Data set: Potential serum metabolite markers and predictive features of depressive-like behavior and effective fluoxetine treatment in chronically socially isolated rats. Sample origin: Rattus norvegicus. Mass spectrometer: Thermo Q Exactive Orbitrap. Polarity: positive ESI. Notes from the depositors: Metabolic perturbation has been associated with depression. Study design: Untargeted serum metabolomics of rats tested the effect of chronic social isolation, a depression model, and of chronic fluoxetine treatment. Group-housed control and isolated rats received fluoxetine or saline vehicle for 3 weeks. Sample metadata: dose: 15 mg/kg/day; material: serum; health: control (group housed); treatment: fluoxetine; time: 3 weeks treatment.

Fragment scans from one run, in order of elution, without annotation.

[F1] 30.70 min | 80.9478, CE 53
m/z 53.9979 ; intensité 160 | 54.0343 ; intensité 1000 | 71.0094 ; intensité 38.

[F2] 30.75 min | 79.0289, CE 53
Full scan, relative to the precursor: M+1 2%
m/z 52.0188 ; intensité 1000.

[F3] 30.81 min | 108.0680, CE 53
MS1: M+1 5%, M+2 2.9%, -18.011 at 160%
m/z 53.1408 ; intensité 698 | 81.5475 ; intensité 899 | 84.9260 ; intensité 825 | 94.4283 ; intensité 1000.

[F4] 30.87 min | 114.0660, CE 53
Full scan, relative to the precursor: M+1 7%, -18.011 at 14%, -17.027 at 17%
m/z 57.3123 ; intensité 339 | 68.3296 ; intensité 380 | 93.2504 ; intensité 449 | 114.0665 ; intensité 1000.

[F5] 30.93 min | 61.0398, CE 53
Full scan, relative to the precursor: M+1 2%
m/z 59.8533 ; intensité 16 | 61.0401 ; intensité 1000.

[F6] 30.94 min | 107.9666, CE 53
m/z 56.9804 ; intensité 744 | 66.3698 ; intensité 991 | 72.4222 ; intensité 1000 | 80.2118 ; intensité 967 | 81.9073 ; intensité 796.

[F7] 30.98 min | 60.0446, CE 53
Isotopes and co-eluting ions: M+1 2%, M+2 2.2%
m/z 55.9675 ; intensité 15 | 60.0449 ; intensité 1000.

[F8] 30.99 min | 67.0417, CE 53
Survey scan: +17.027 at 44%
m/z 51.3786 ; intensité 829 | 53.9386 ; intensité 1000 | 57.6302 ; intensité 790 | 61.0700 ; intensité 899 | 63.9965 ; intensité 959 | 64.6266 ; intensité 823.

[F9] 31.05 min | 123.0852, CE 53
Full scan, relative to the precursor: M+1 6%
m/z 67.0515 ; intensité 78 | 68.0578 ; intensité 58 | 80.0497 ; intensité 89 | 95.0686 ; intensité 84 | 96.0749 ; intensité 88 | 123.0859 ; intensité 1000.

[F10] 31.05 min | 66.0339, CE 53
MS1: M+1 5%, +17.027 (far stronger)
m/z 57.2411 ; intensité 111 | 66.0342 ; intensité 1000.

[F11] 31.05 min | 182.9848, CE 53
m/z 54.6015 ; intensité 755 | 68.1489 ; intensité 775 | 96.4676 ; intensité 846 | 129.3045 ; intensité 926 | 167.4724 ; intensité 1000 | 179.5502 ; intensité 904.

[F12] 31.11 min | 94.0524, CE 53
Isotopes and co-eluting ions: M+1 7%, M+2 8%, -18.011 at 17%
m/z 51.6028 ; intensité 492 | 52.0104 ; intensité 488 | 52.4833 ; intensité 470 | 54.0344 ; intensité 1000 | 68.5573 ; intensité 550 | 71.2191 ; intensité 512 | 71.2251 ; intensité 606.

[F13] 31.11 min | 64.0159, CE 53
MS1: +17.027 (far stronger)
m/z 51.5707 ; intensité 516 | 51.6977 ; intensité 504 | 64.0186 ; intensité 1000.

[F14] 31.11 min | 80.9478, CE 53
m/z 50.5609 ; intensité 37 | 53.9979 ; intensité 129 | 54.0344 ; intensité 1000 | 57.4008 ; intensité 45 | 69.4459 ; intensité 44.

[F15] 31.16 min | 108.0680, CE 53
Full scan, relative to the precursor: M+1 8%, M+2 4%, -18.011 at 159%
m/z 53.0364 ; intensité 1000 | 80.2714 ; intensité 868 | 90.9060 ; intensité 936.

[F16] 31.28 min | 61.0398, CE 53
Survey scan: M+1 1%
m/z 52.3695 ; intensité 15 | 59.2627 ; intensité 15 | 61.0401 ; intensité 1000.

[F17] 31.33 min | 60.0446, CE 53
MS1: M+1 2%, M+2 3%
m/z 54.1636 ; intensité 13 | 60.0448 ; intensité 1000.

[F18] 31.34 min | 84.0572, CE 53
m/z 56.0500 ; intensité 1000.

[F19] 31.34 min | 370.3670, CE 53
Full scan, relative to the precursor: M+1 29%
m/z 123.0006 ; intensité 625 | 144.9332 ; intensité 602 | 180.8904 ; intensité 601 | 207.0861 ; intensité 659 | 243.0726 ; intensité 596 | 257.7175 ; intensité 692 | 311.2931 ; intensité 1000 | 370.3668 ; intensité 784.

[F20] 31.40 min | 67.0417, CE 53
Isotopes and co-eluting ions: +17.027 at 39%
m/z 54.4945 ; intensité 1000.

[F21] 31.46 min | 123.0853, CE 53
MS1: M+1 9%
m/z 80.0497 ; intensité 159 | 95.0686 ; intensité 125 | 96.0750 ; intensité 114 | 123.0859 ; intensité 1000.

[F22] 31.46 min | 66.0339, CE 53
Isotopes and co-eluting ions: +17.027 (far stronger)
m/z 51.3773 ; intensité 97 | 63.4995 ; intensité 100 | 66.0342 ; intensité 1000.

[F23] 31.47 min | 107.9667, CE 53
m/z 51.7881 ; intensité 889 | 53.5137 ; intensité 869 | 54.5815 ; intensité 718 | 67.7628 ; intensité 1000 | 69.6583 ; intensité 806 | 96.6455 ; intensité 973.

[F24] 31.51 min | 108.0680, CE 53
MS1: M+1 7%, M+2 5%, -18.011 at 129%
m/z 57.7769 ; intensité 940 | 66.3060 ; intensité 864 | 79.2791 ; intensité 1000.

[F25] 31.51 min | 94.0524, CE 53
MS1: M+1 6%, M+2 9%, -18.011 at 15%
m/z 60.4490 ; intensité 809 | 61.9981 ; intensité 953 | 62.3964 ; intensité 1000.

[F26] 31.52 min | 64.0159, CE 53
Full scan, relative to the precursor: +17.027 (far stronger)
m/z 61.4121 ; intensité 939 | 61.5070 ; intensité 1000 | 61.7588 ; intensité 998.

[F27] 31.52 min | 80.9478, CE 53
m/z 53.9979 ; intensité 140 | 54.0344 ; intensité 1000 | 58.6520 ; intensité 40 | 63.1707 ; intensité 39 | 68.4782 ; intensité 48 | 78.8604 ; intensité 45.

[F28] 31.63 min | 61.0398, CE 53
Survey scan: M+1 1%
m/z 50.0314 ; intensité 17 | 61.0401 ; intensité 1000.

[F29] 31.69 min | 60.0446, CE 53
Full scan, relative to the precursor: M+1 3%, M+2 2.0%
m/z 54.4302 ; intensité 14 | 60.0448 ; intensité 1000.

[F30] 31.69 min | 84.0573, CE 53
m/z 53.2863 ; intensité 341 | 56.0499 ; intensité 1000.

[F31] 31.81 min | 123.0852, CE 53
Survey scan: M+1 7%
m/z 80.0494 ; intensité 107 | 95.0609 ; intensité 102 | 95.0687 ; intensité 147 | 123.0860 ; intensité 1000.

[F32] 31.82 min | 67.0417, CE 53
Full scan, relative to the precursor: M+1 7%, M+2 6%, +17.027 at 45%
m/z 57.6739 ; intensité 938 | 64.6679 ; intensité 1000.

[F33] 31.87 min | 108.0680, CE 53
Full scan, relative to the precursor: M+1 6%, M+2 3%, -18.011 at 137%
m/z 59.1491 ; intensité 1000 | 102.1068 ; intensité 975.

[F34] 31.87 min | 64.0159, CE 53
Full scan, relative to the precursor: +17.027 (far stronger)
m/z 50.4901 ; intensité 792 | 54.8121 ; intensité 889 | 57.1564 ; intensité 958 | 64.0185 ; intensité 1000.

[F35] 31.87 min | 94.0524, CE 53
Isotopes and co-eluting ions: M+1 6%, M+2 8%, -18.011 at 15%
m/z 54.0343 ; intensité 1000.

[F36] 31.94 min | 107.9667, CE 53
m/z 50.9592 ; intensité 806 | 61.9060 ; intensité 916 | 94.0245 ; intensité 867 | 99.9983 ; intensité 1000.

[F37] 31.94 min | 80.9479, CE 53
m/z 51.0149 ; intensité 39 | 52.0282 ; intensité 38 | 53.9979 ; intensité 143 | 54.0344 ; intensité 1000.

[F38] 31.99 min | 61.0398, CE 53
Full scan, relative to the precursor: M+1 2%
m/z 59.8280 ; intensité 18 | 61.0401 ; intensité 1000 | 61.0843 ; intensité 16.

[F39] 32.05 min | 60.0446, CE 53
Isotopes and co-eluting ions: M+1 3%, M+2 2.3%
m/z 54.9678 ; intensité 12 | 60.0448 ; intensité 1000.

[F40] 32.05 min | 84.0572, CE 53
m/z 56.0499 ; intensité 1000 | 81.8939 ; intensité 320.

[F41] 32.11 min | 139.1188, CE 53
m/z 53.1933 ; intensité 649 | 56.1017 ; intensité 639 | 63.7350 ; intensité 721 | 80.1718 ; intensité 762 | 91.9517 ; intensité 937 | 93.0448 ; intensité 920 | 114.3984 ; intensité 915 | 126.3199 ; intensité 822 | 130.4231 ; intensité 877 | 132.5388 ; intensité 1000.

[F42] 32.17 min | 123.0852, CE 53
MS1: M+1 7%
m/z 80.0498 ; intensité 75 | 95.0684 ; intensité 70 | 117.9300 ; intensité 76 | 123.0859 ; intensité 1000.

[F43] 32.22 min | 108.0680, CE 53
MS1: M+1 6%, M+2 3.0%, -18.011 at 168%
m/z 74.9220 ; intensité 812 | 80.5266 ; intensité 882 | 82.9224 ; intensité 874 | 91.9523 ; intensité 1000.

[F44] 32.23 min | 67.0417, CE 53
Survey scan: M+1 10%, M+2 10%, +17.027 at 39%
m/z 55.8092 ; intensité 1000.

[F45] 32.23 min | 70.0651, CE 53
m/z 53.2667 ; intensité 68 | 55.3875 ; intensité 73 | 57.7673 ; intensité 70 | 70.0654 ; intensité 1000.

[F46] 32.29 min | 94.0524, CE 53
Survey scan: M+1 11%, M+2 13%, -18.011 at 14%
m/z 52.7297 ; intensité 599 | 54.0344 ; intensité 1000 | 67.8473 ; intensité 654 | 92.2777 ; intensité 635.

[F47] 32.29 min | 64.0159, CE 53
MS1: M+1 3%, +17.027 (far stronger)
m/z 55.6303 ; intensité 1000.

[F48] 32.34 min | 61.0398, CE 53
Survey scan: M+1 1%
m/z 61.0401 ; intensité 1000 | 61.0845 ; intensité 27.

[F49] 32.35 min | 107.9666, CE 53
m/z 55.3714 ; intensité 745 | 99.9184 ; intensité 1000.

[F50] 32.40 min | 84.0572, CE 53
m/z 56.0499 ; intensité 1000 | 74.0964 ; intensité 389.

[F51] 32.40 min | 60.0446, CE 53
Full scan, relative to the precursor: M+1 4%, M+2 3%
m/z 51.9006 ; intensité 11 | 57.9998 ; intensité 13 | 60.0448 ; intensité 1000.

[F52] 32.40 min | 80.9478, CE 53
m/z 53.9979 ; intensité 135 | 54.0343 ; intensité 1000 | 60.2925 ; intensité 38 | 61.7229 ; intensité 45 | 63.2344 ; intensité 44 | 66.8450 ; intensité 42 | 68.3478 ; intensité 42 | 70.2157 ; intensité 42.

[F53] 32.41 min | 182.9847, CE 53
m/z 50.0845 ; intensité 658 | 50.2296 ; intensité 837 | 54.7942 ; intensité 714 | 61.9199 ; intensité 918 | 67.1441 ; intensité 848 | 83.0977 ; intensité 961 | 104.8189 ; intensité 802 | 109.7780 ; intensité 900 | 140.3773 ; intensité 1000 | 144.4988 ; intensité 974.

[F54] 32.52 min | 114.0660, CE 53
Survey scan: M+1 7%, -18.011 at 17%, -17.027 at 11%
m/z 74.0210 ; intensité 440 | 91.9492 ; intensité 739 | 114.0666 ; intensité 1000.

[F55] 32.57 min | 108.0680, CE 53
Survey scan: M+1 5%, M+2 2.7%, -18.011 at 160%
m/z 62.3500 ; intensité 746 | 62.4278 ; intensité 850 | 65.9992 ; intensité 758 | 67.2615 ; intensité 778 | 73.3385 ; intensité 779 | 75.6601 ; intensité 1000.

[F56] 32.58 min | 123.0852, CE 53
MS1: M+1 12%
m/z 71.8812 ; intensité 90 | 80.0498 ; intensité 138 | 95.0683 ; intensité 108 | 123.0858 ; intensité 1000.

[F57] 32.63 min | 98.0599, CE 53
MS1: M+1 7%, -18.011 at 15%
m/z 56.9133 ; intensité 56 | 98.0603 ; intensité 1000.

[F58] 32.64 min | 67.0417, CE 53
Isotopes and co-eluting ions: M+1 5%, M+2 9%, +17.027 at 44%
m/z 50.6319 ; intensité 618 | 56.2084 ; intensité 720 | 61.4036 ; intensité 671 | 61.9707 ; intensité 623 | 67.0421 ; intensité 1000.

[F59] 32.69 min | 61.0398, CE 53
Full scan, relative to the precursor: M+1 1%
m/z 51.7697 ; intensité 14 | 61.0401 ; intensité 1000.

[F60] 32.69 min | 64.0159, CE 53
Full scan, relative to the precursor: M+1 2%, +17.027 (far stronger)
m/z 53.1463 ; intensité 1000 | 61.9156 ; intensité 993.
